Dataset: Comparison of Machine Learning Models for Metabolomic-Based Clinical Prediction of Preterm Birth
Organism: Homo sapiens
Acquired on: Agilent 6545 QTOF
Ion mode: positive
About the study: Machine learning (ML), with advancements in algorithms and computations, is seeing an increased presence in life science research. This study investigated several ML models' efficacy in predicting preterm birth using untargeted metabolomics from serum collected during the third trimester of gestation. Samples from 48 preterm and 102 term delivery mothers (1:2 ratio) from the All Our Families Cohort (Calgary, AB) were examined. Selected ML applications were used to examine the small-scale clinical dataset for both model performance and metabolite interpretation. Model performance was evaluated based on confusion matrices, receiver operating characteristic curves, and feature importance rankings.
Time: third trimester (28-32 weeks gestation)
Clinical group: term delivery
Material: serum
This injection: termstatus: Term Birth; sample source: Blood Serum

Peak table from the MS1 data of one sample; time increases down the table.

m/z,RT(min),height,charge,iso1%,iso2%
226.106,4.01,9.3e2,-,-,-
728.382,4.02,2.3e3,1,39,-
559.308,4.02,1.4e3,1,28,-
305.148,4.02,8.1e2,-,-,-
557.293,4.02,6.9e2,-,-,-
179.068,4.02,3.8e3,1,10,-
290.158,4.02,2.8e3,-,-,-
363.161,4.02,2.8e3,1,17,-
297.130,4.02,9.6e2,-,-,-
253.104,4.03,4.0e3,1,12,-
307.161,4.03,6.4e2,-,-,-
700.386,4.03,1.9e3,1,39,-
612.334,4.03,6.6e2,-,-,-
196.058,4.04,2.0e3,-,-,-
536.269,4.04,1.1e3,-,-,-
667.376,4.04,9.7e2,-,-,-
218.076,4.05,7.3e2,-,-,-
189.050,4.06,1.8e3,-,-,-
147.030,4.06,8.4e2,-,-,-
251.088,4.06,1.1e3,-,-,-
183.033,4.06,6.3e2,-,-,-
213.073,4.07,2.5e3,-,-,-
174.113,4.07,1.7e3,-,-,-
524.282,4.07,1.2e3,1,52,-
289.151,4.07,6.5e2,-,-,-
284.184,4.07,6.3e2,-,-,-
541.297,4.07,2.9e3,-,-,-
594.323,4.07,1.2e3,-,-,-
100.075,4.08,1.6e3,-,-,-
155.106,4.08,9.2e2,-,-,-
165.048,4.08,2.1e3,-,-,-
143.070,4.08,6.5e2,-,-,-
211.057,4.09,3.9e3,-,-,-
275.079,4.09,1.0e3,-,-,-
95.085,4.09,9.3e2,-,-,-
97.065,4.09,8.7e2,-,-,-
293.185,4.09,8.5e2,-,-,-
214.180,4.09,6.2e2,-,-,-
169.085,4.10,1.2e3,-,-,-
235.070,4.10,1.0e3,-,-,-
